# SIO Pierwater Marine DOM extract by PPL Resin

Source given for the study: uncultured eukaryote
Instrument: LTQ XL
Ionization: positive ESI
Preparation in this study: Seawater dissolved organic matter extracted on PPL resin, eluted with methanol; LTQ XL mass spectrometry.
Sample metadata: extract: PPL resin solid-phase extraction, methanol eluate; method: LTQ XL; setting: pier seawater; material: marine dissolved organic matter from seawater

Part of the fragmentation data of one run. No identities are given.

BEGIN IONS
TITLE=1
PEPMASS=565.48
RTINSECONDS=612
335.320 5
405.249 4
419.266 5
433.403 4
437.248 9
447.292 5
461.376 6
463.307 7
477.409 8
489.250 9
491.258 17
503.543 11
505.295 23
506.315 7
515.344 5
521.365 35
529.357 11
533.331 100
534.405 12
535.388 6
547.317 62
548.349 7
END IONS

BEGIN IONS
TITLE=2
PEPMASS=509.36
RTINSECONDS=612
377.233 8
379.034 4
381.261 7
393.311 4
405.304 9
407.122 6
419.245 5
421.242 10
433.219 7
435.215 19
447.360 12
449.247 35
459.267 5
463.248 4
465.253 28
473.394 6
477.231 100
478.244 5
479.372 7
490.661 7
491.347 51
492.379 5
END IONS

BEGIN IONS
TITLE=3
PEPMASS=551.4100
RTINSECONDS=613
391.302 7
405.355 7
407.306 5
423.318 6
447.339 9
461.374 5
463.287 12
475.282 7
477.281 24
489.310 16
491.261 35
501.310 6
505.267 8
506.750 6
507.387 28
515.478 8
519.287 100
520.295 5
521.416 9
523.373 7
533.310 65
534.347 5
END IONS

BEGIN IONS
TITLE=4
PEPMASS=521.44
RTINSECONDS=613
389.101 6
391.244 6
393.254 8
417.251 6
419.295 5
433.334 9
445.352 11
447.223 19
448.379 4
459.288 17
461.178 29
462.308 5
463.337 5
471.313 5
475.343 5
477.441 40
485.318 10
489.295 100
490.358 10
491.417 8
503.338 66
504.272 9
END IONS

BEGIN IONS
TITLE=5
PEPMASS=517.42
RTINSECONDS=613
385.252 4
389.227 6
413.308 4
429.308 11
441.241 11
443.329 14
453.236 5
455.306 14
456.482 4
457.272 23
458.349 4
467.242 4
471.243 6
473.305 33
474.373 5
481.244 14
485.317 100
486.426 7
487.437 6
489.427 6
499.316 66
500.371 8
END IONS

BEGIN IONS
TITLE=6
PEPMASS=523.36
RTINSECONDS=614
391.278 6
395.363 9
419.281 6
421.323 4
433.366 5
434.514 23
435.354 13
447.200 8
449.341 19
459.278 5
461.251 16
462.681 5
463.407 29
477.400 7
479.230 36
487.320 9
491.295 100
492.359 8
493.390 5
495.298 5
504.372 24
505.290 67
END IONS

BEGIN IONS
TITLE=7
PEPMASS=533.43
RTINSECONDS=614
401.407 4
405.282 10
429.286 4
431.379 7
443.287 4
445.302 9
457.327 13
459.312 15
469.387 4
471.365 15
473.335 28
475.449 4
483.366 7
487.288 5
489.398 41
497.462 7
501.286 100
502.281 10
503.351 7
505.439 4
515.301 64
516.423 9
END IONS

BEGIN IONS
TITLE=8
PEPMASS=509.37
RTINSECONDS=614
377.319 6
379.341 4
381.354 8
391.245 5
405.372 8
407.325 4
419.375 5
421.287 9
433.456 10
435.240 26
445.305 5
447.478 13
449.270 32
451.314 5
459.407 5
463.358 5
465.307 31
473.311 8
477.241 100
479.449 5
491.242 59
492.420 4
END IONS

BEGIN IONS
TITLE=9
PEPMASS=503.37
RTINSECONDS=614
371.239 6
375.308 8
399.361 5
401.363 9
415.259 12
427.356 10
429.327 16
439.199 5
441.219 14
442.678 4
443.328 20
445.401 5
457.290 8
459.313 53
460.389 5
467.357 9
471.261 100
472.252 7
473.428 8
475.283 5
485.271 73
486.490 6
END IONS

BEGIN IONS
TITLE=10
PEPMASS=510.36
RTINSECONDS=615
404.071 8
405.342 8
407.298 8
421.345 7
422.333 10
434.476 8
436.297 18
437.268 12
448.426 8
449.333 9
450.355 29
451.315 13
464.344 8
465.753 7
466.399 28
467.404 10
474.349 8
478.205 100
479.288 24
482.359 10
492.229 57
493.363 28
END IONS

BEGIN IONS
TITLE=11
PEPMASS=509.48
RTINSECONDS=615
363.276 4
379.222 5
381.239 6
405.327 5
407.394 6
419.281 4
421.300 10
433.401 7
435.140 19
447.240 13
449.236 29
450.257 4
459.302 8
463.274 5
465.247 26
473.362 5
477.282 100
478.402 9
479.398 4
481.307 5
491.297 56
492.359 7
END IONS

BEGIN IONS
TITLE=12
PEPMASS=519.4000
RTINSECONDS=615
373.372 4
391.246 8
413.186 4
415.330 6
417.266 5
431.331 8
443.341 9
445.233 18
457.292 13
459.292 20
460.404 4
469.383 6
473.379 4
475.315 44
483.294 8
487.278 100
488.296 6
489.328 6
491.301 4
500.509 6
501.313 60
502.405 6
END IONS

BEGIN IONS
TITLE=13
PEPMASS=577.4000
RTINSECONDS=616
417.332 6
449.374 6
459.339 7
463.422 5
473.351 8
475.444 6
487.181 5
489.455 9
501.423 10
503.434 20
515.372 20
517.340 34
527.313 4
531.370 8
533.295 34
541.336 10
545.279 100
546.252 9
547.433 6
549.414 10
559.338 72
560.340 8
END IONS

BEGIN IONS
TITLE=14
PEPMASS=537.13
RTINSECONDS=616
409.340 7
433.337 8
447.271 6
449.310 8
461.309 10
462.322 6
463.258 16
473.278 5
474.363 8
475.280 19
476.301 14
477.256 24
487.351 6
491.266 9
492.338 17
493.344 32
500.380 8
501.365 9
504.287 67
505.303 100
518.410 55
519.340 60
END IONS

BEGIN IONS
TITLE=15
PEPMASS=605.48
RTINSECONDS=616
473.418 5
475.269 6
477.415 9
501.258 8
503.449 5
515.185 5
517.348 10
529.302 5
531.373 19
541.360 5
543.299 16
545.379 24
555.287 6
559.448 4
561.351 39
569.359 8
573.356 100
574.366 7
575.360 6
577.412 5
587.381 56
588.426 8
END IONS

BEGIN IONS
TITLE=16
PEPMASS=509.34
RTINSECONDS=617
377.326 5
379.323 4
381.235 6
405.414 4
407.455 4
419.319 5
421.268 9
433.305 7
435.235 24
445.136 5
447.394 11
449.243 34
459.213 6
463.404 6
465.212 30
473.389 10
477.239 100
478.317 4
479.450 6
481.369 5
491.237 60
492.347 5
END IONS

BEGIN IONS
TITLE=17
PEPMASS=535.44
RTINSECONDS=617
389.334 4
407.346 9
431.309 6
433.357 5
447.380 8
449.304 4
459.261 8
461.276 15
462.248 4
471.318 4
473.324 15
475.293 22
485.199 8
489.395 8
491.300 38
492.432 7
499.457 6
503.301 100
504.295 15
505.316 6
517.314 68
518.365 12
END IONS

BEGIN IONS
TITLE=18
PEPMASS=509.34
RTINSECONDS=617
363.351 4
381.349 6
391.285 5
405.318 5
407.118 5
419.183 6
421.251 6
433.295 12
435.236 16
445.161 5
447.268 12
449.217 34
451.310 5
459.215 7
463.413 5
465.434 22
473.299 10
477.243 100
479.311 5
481.366 5
490.765 6
491.401 42
END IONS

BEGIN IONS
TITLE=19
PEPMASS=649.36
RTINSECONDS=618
503.388 6
521.502 14
545.442 7
561.347 13
573.438 11
575.427 21
585.480 7
586.898 7
587.583 14
588.666 6
589.411 21
599.339 6
604.644 8
605.438 34
613.374 13
616.688 29
617.399 100
618.402 17
619.432 6
630.387 11
631.424 74
632.433 11
END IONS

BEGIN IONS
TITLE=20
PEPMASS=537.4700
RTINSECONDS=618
391.259 5
393.324 4
409.357 5
421.441 4
433.411 7
435.341 4
449.447 9
461.297 7
463.299 19
473.239 4
475.384 12
477.248 31
487.298 6
491.260 5
493.228 35
501.206 8
505.315 100
506.230 9
507.446 7
509.322 4
519.278 61
520.250 7
END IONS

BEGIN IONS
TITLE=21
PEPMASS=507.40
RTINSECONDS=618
361.200 4
379.297 6
403.398 6
405.294 7
417.300 4
419.376 6
429.376 4
431.307 10
433.209 16
443.297 5
445.337 11
446.705 6
447.313 24
457.339 6
461.292 6
463.365 35
471.207 7
475.267 100
476.359 12
477.397 4
489.269 59
490.362 7
END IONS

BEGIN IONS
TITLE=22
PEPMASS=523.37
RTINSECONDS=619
335.225 4
377.173 4
391.286 5
395.359 6
417.366 4
419.177 6
421.359 6
433.336 4
434.422 14
435.362 12
447.369 8
449.344 20
461.417 13
463.324 27
473.248 4
479.256 29
487.366 8
491.257 100
493.352 5
504.685 27
505.364 53
506.475 4
END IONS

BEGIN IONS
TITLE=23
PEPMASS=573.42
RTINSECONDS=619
413.291 6
445.328 13
453.278 8
455.353 7
471.299 6
483.324 6
485.384 8
487.435 7
497.388 14
499.381 23
501.348 6
511.389 19
513.345 23
515.350 6
523.404 7
529.388 42
537.449 20
541.316 100
542.265 11
543.275 10
555.309 71
556.454 10
END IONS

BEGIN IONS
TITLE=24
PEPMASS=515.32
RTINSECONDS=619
387.236 7
397.282 9
427.248 7
439.298 9
441.304 16
451.317 7
453.325 12
454.485 6
455.258 23
456.227 6
465.317 9
469.334 7
470.439 6
471.321 35
479.243 21
482.509 44
483.346 100
484.242 16
496.472 24
497.299 66
498.221 11
498.977 7
END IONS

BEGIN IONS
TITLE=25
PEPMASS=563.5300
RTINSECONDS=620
417.168 7
435.362 10
459.298 6
461.458 5
475.316 8
487.380 10
489.345 18
499.323 5
501.339 18
503.317 25
504.373 6
505.411 6
513.409 5
517.442 6
519.347 35
520.425 6
527.302 9
531.319 100
532.360 20
535.389 5
545.293 67
546.277 14
END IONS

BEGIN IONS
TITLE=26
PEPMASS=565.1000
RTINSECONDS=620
433.287 7
461.397 8
477.417 12
489.306 11
490.275 9
491.346 23
502.281 8
503.297 18
504.385 16
505.292 32
514.348 7
519.326 7
520.305 23
521.393 34
528.323 9
529.416 11
531.644 8
532.299 77
533.278 100
535.478 8
546.314 66
547.329 71
END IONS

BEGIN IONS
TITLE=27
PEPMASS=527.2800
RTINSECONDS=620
395.220 7
397.424 7
409.260 7
435.177 12
449.396 7
451.256 12
453.423 21
465.301 19
466.299 11
467.332 26
477.190 9
481.376 10
483.391 31
491.256 9
494.400 12
495.286 100
497.381 7
499.329 8
508.343 12
509.260 67
510.296 9
518.322 8
END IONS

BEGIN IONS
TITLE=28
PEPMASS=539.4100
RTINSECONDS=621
407.166 4
419.281 5
421.346 4
437.249 5
447.297 6
451.333 7
463.174 9
465.183 18
475.242 7
477.272 13
479.322 31
480.315 6
489.263 6
493.326 5
495.279 26
496.435 5
503.458 8
507.279 100
508.290 11
511.335 5
521.257 71
522.274 9
END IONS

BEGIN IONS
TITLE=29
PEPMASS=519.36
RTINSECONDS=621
375.221 5
387.274 5
391.372 8
415.270 6
417.214 8
431.187 11
443.340 9
445.296 16
457.347 19
459.285 24
461.311 5
469.319 6
473.334 8
475.320 44
483.456 9
486.690 5
487.294 100
488.373 7
489.458 6
491.341 7
501.268 75
502.247 6
END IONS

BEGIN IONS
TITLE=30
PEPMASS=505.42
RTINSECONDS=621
359.172 4
377.344 7
401.319 6
403.314 4
417.297 10
429.326 8
431.271 16
443.329 18
444.526 4
445.321 21
446.367 5
447.472 6
455.303 5
459.354 5
461.293 43
469.299 9
473.241 100
474.349 14
475.405 7
477.353 9
487.320 57
488.280 8
END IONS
